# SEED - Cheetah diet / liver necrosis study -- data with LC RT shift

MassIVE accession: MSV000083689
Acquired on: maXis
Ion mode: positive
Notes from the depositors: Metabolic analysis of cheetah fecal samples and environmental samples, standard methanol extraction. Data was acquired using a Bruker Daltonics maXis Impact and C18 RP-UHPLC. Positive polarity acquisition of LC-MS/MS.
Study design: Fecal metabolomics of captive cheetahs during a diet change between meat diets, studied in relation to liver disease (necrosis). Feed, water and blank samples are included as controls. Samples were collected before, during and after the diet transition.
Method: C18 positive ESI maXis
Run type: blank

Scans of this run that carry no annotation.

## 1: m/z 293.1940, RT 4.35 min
peaks = [(248.117,68),(231.110,13),(230.106,100),(213.098,11),(212.096,68),(207.094,9),(194.085,48),(193.122,10),(189.081,10),(175.062,6),(157.054,16),(153.059,6),(139.044,7),(72.081,39)]

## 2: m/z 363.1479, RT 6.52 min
peaks = [(358.179,3),(354.168,16),(353.164,58),(336.154,20),(335.154,100),(335.085,3),(318.145,15),(317.142,56),(297.098,4),(287.100,4)]

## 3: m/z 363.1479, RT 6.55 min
peaks = [(354.166,28),(353.163,73),(336.158,27),(335.155,100),(321.140,5),(318.147,11),(317.143,73),(287.086,6)]

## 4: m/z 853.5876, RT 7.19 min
peaks = [(853.585,100),(808.011,5)]

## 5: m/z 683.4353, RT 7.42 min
peaks = [(683.432,100),(681.330,7),(353.291,6)]

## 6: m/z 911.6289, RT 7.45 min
peaks = [(911.631,100),(911.533,5)]

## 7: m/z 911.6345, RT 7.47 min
peaks = [(911.628,100)]

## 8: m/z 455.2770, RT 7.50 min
peaks = [(455.277,100),(447.286,4)]

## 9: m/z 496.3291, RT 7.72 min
peaks = [(496.332,100)]

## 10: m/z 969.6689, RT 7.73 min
peaks = [(969.669,100),(969.558,4)]

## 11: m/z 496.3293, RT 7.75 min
peaks = [(496.331,100)]

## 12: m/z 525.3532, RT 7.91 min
peaks = [(525.352,100),(389.251,6)]

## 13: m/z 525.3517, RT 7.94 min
peaks = [(525.353,100),(522.587,2),(80.948,2)]

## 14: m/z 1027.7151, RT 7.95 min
peaks = [(1027.711,100),(1027.582,3)]

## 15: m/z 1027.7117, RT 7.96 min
peaks = [(1027.712,100)]

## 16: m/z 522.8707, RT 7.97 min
peaks = [(389.253,100)]

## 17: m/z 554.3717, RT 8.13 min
peaks = [(554.372,100),(551.628,5)]

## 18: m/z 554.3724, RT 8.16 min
peaks = [(554.374,100),(551.629,9),(505.336,2),(447.283,3)]

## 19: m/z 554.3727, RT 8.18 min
peaks = [(554.373,100),(552.638,1),(551.637,4),(389.249,3),(331.207,1),(117.091,2)]

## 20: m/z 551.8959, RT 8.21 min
peaks = [(505.340,77),(389.254,100),(313.192,75)]

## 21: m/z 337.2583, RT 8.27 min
peaks = [(225.132,17),(224.129,100),(195.089,7),(184.884,4)]

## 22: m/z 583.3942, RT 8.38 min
peaks = [(583.894,57),(583.393,100)]

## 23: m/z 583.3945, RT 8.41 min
peaks = [(583.393,100),(505.335,1),(447.298,1),(389.246,1),(385.279,1)]

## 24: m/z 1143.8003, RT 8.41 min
peaks = [(1143.797,100)]

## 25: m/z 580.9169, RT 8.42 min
peaks = [(545.368,75),(447.292,64),(184.888,81),(117.093,100)]

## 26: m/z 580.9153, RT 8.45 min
peaks = [(505.330,59),(389.252,100)]

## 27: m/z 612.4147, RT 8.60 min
peaks = [(612.415,100),(447.299,2),(283.269,2),(117.091,3)]

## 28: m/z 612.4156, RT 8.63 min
peaks = [(612.415,100),(563.367,1),(505.331,1),(447.293,1),(389.255,3),(184.891,1),(117.091,1)]

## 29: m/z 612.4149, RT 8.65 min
peaks = [(612.413,100),(447.292,2)]

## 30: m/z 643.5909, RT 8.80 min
peaks = [(643.590,13),(641.936,73),(641.435,100),(392.310,6),(391.310,19),(172.012,3),(171.015,13),(155.019,5),(153.005,13),(138.009,3),(137.008,17),(121.014,15)]

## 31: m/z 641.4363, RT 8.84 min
peaks = [(641.438,100),(625.566,3),(392.312,4),(391.307,13),(389.250,2),(373.294,3),(283.265,2),(172.014,2),(171.014,7),(156.022,2),(155.020,4),(153.005,10),(137.009,6),(121.015,4)]

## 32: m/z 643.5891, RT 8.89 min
peaks = [(643.596,20),(641.938,80),(641.436,100),(393.306,8),(392.308,10),(391.307,53),(373.298,8),(283.262,13),(172.015,11),(171.014,61),(155.018,11),(153.002,38),(137.009,30),(121.013,45)]

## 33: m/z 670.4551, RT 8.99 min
peaks = [(670.458,100),(391.301,6),(354.800,5),(352.800,3),(171.014,4),(155.017,5)]

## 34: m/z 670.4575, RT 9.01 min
peaks = [(670.458,100),(419.331,3),(391.306,5),(389.267,2),(373.290,2),(171.016,3),(153.004,3),(137.009,4),(121.014,4)]

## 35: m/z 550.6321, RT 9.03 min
peaks = [(550.633,100),(298.346,3)]

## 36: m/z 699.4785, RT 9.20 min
peaks = [(699.479,100),(643.588,5),(389.252,3),(171.016,7)]

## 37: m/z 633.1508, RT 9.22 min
peaks = [(633.151,100),(361.028,2),(358.067,4),(357.073,7),(356.069,5),(355.072,3),(300.063,2),(299.063,3),(287.010,3),(285.011,3),(225.055,4),(224.064,3),(223.066,5),(73.048,3)]

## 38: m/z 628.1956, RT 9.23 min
peaks = [(373.094,11),(371.104,22),(359.028,23),(357.067,16),(356.074,28),(355.071,100),(300.064,14),(299.063,57),(286.012,17),(285.012,29),(281.053,11),(267.001,17),(225.046,20),(223.064,58)]

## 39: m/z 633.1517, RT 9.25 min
peaks = [(633.155,100),(373.102,4),(358.070,5),(357.067,16),(356.070,10),(355.067,4),(301.064,5),(299.062,4),(287.010,4),(281.051,5),(225.066,7),(225.047,5),(223.065,7),(149.043,4)]

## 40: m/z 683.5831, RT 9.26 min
peaks = [(644.587,13),(643.591,24),(626.575,3),(407.298,4),(392.305,12),(391.309,22),(373.294,4),(354.287,15),(353.287,100),(172.018,4),(171.016,15),(153.003,10),(137.010,9),(121.014,8)]

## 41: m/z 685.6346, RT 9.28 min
peaks = [(685.631,10),(644.589,25),(643.587,41),(625.578,13),(392.314,13),(391.307,38),(354.289,22),(353.286,100),(313.196,8),(190.901,11),(171.014,23),(153.007,13),(137.010,14),(121.015,15)]

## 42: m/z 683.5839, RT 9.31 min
peaks = [(644.592,12),(643.589,22),(392.307,9),(391.306,19),(374.291,5),(354.287,25),(353.286,100),(283.267,5),(171.016,12),(155.020,11),(153.006,15),(138.012,5),(137.009,19),(121.015,24)]

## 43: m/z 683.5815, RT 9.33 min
peaks = [(645.603,5),(644.597,14),(643.590,36),(392.309,10),(391.305,31),(373.302,7),(355.289,6),(354.286,18),(353.285,100),(171.015,24),(155.018,9),(153.002,24),(137.010,13),(121.014,17)]

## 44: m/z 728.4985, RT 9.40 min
peaks = [(728.498,100),(184.889,5)]

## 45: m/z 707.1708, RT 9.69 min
peaks = [(707.170,100),(373.099,2),(371.102,2),(361.028,2),(359.069,3),(357.071,7),(356.074,7),(355.072,2),(341.020,2),(301.059,2),(299.067,4),(287.010,2),(285.012,3),(223.063,2)]

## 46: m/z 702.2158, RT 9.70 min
peaks = [(429.090,23),(371.101,21),(359.029,39),(357.069,21),(356.072,35),(355.071,100),(341.018,16),(299.063,35),(285.010,23),(281.054,19),(225.046,22),(223.066,44),(167.056,13),(73.048,13)]

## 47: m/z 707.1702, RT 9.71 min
peaks = [(707.170,100),(361.026,4),(359.027,3),(357.069,9),(356.070,4),(355.073,10),(301.070,3),(300.063,4),(299.064,5),(285.012,4),(282.052,4),(225.046,3),(223.064,9),(73.048,3)]

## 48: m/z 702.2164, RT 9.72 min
peaks = [(429.090,40),(371.100,28),(359.027,44),(357.070,25),(356.070,50),(355.072,100),(341.018,24),(299.063,63),(285.010,30),(281.053,25),(225.043,21),(223.063,34),(167.056,16),(149.045,18)]

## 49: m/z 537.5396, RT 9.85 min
peaks = [(537.543,6),(318.792,4),(300.307,6),(299.309,15),(283.285,19),(282.281,100),(281.295,14),(184.889,3),(137.007,3)]

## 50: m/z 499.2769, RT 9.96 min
peaks = [(499.275,100),(284.818,11),(184.889,8),(171.013,8),(162.907,11),(121.014,7)]

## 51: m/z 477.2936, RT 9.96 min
peaks = [(461.262,6),(383.179,6),(366.170,6),(365.169,32),(310.112,18),(309.105,65),(307.108,6),(254.047,12),(253.044,100),(184.894,4),(171.016,13),(154.008,5),(147.118,19),(91.056,13)]

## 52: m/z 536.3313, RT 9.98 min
peaks = [(499.281,17),(421.232,20),(408.789,7),(366.170,19),(365.169,91),(327.118,5),(310.105,8),(309.106,68),(299.306,18),(283.285,21),(282.280,100),(281.298,11),(254.046,13),(253.043,59)]

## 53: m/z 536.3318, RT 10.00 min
peaks = [(499.275,15),(422.238,5),(421.233,7),(383.178,4),(366.172,9),(365.169,50),(309.108,36),(300.309,6),(299.307,18),(283.285,29),(282.281,100),(281.295,23),(271.053,5),(253.042,32)]

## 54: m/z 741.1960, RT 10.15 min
peaks = [(415.038,33),(359.029,46),(355.072,21),(344.977,17),(341.017,23),(301.061,15),(300.063,25),(299.062,100),(281.052,52),(239.096,30),(225.043,17),(167.056,31),(149.045,35),(147.065,16)]

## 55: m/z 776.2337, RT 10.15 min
peaks = [(429.088,25),(372.102,14),(371.102,42),(359.028,34),(357.070,19),(356.072,42),(355.072,100),(341.020,21),(299.063,45),(297.083,13),(285.010,26),(281.052,21),(225.046,13),(223.064,34)]

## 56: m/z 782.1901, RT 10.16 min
peaks = [(782.188,100),(431.087,5),(372.102,5),(362.027,3),(358.064,7),(357.068,7),(356.072,10),(355.071,9),(341.019,4),(301.059,7),(299.062,8),(225.062,6),(223.063,6),(167.057,3)]

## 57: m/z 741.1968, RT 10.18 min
peaks = [(415.037,30),(360.031,19),(359.031,56),(355.071,23),(341.019,22),(300.064,34),(299.063,100),(281.051,49),(239.096,30),(225.043,25),(221.085,23),(167.056,27),(149.045,34),(147.066,17)]

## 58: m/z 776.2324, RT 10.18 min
peaks = [(429.088,20),(371.101,40),(360.030,11),(359.028,24),(357.069,19),(356.075,31),(355.072,100),(341.019,17),(300.064,14),(299.064,50),(285.011,15),(281.054,12),(225.047,11),(223.067,22)]

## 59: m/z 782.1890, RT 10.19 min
peaks = [(782.190,100),(373.096,7),(361.029,11),(359.061,8),(357.072,15),(356.070,9),(355.068,11),(342.013,6),(299.066,10),(287.011,7),(225.072,6)]

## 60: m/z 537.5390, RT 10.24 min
peaks = [(453.784,4),(426.813,3),(408.787,5),(366.170,4),(365.168,11),(336.805,4),(318.796,4),(309.104,7),(300.310,6),(299.307,20),(283.285,14),(282.280,100),(281.295,19),(256.267,4)]
